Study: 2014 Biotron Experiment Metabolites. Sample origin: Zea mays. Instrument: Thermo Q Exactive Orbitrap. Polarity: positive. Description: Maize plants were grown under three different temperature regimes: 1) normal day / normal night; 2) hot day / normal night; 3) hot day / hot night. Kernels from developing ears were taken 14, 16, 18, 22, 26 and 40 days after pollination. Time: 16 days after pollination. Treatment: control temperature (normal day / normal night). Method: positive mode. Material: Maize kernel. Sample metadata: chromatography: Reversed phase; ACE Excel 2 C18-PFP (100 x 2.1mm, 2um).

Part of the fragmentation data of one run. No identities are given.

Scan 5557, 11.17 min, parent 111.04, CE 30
97.0102 (int. 6) 96.0101 (int. 25) 88.0241 (int. 4) 87.0047 (int. 100) 56.9658 (int. 10)

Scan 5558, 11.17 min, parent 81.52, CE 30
76.5494 (int. 64) 71.8792 (int. 65) 58.3348 (int. 62) 54.0348 (int. 100)

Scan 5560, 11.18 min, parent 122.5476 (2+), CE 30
99.5315 (int. 5) 97.0291 (int. 12) 90.5264 (int. 4) 88.5257 (int. 5) 88.0239 (int. 100) 79.0186 (int. 58) 76.5159 (int. 14) 70.0131 (int. 6) 67.5106 (int. 15) 58.5053 (int. 5) 56.9657 (int. 32)

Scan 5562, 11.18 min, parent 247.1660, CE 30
203.1118 (int. 22) 194.1065 (int. 33) 185.1020 (int. 13) 176.0964 (int. 3) 165.1137 (int. 3) 125.0904 (int. 3) 124.0871 (int. 100)

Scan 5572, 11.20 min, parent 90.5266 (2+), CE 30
133.7443 (int. 91) 133.6633 (int. 96) 100.9247 (int. 87) 94.1718 (int. 84) 92.6197 (int. 79) 79.8708 (int. 81) 79.3748 (int. 100) 71.4122 (int. 74) 66.4643 (int. 82) 62.0842 (int. 79)

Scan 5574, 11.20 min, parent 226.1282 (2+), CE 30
203.1116 (int. 28) 194.6087 (int. 9) 194.1070 (int. 37) 185.1018 (int. 19) 180.0189 (int. 17) 176.0960 (int. 12) 163.0032 (int. 9) 162.0081 (int. 52) 161.9702 (int. 23) 143.9972 (int. 19) 117.9805 (int. 24) 102.9709 (int. 11) 90.9775 (int. 100) 84.9607 (int. 28)

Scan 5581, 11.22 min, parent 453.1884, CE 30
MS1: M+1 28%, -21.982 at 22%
453.1883 (int. 100) 153.0671 (int. 3) 140.0678 (int. 17) 88.8165 (int. 4) 77.7699 (int. 3) 77.1964 (int. 3) 58.2330 (int. 3) 56.8709 (int. 3)

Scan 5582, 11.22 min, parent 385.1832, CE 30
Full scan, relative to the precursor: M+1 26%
255.1203 (int. 100) 196.6646 (int. 65) 170.3956 (int. 61) 169.8591 (int. 58) 123.0417 (int. 83) 77.2555 (int. 63) 63.1799 (int. 53)

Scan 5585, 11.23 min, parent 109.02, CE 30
96.0102 (int. 30) 87.0048 (int. 100) 86.0071 (int. 8) 77.9994 (int. 3)

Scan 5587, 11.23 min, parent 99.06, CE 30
58.0296 (int. 4) 57.0457 (int. 100) 55.0191 (int. 3)

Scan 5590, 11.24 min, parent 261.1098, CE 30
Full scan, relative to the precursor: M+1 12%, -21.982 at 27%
261.1067 (int. 39) 190.9630 (int. 24) 172.9526 (int. 28) 154.9426 (int. 6) 90.9772 (int. 100)

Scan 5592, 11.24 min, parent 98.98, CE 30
57.0456 (int. 100)
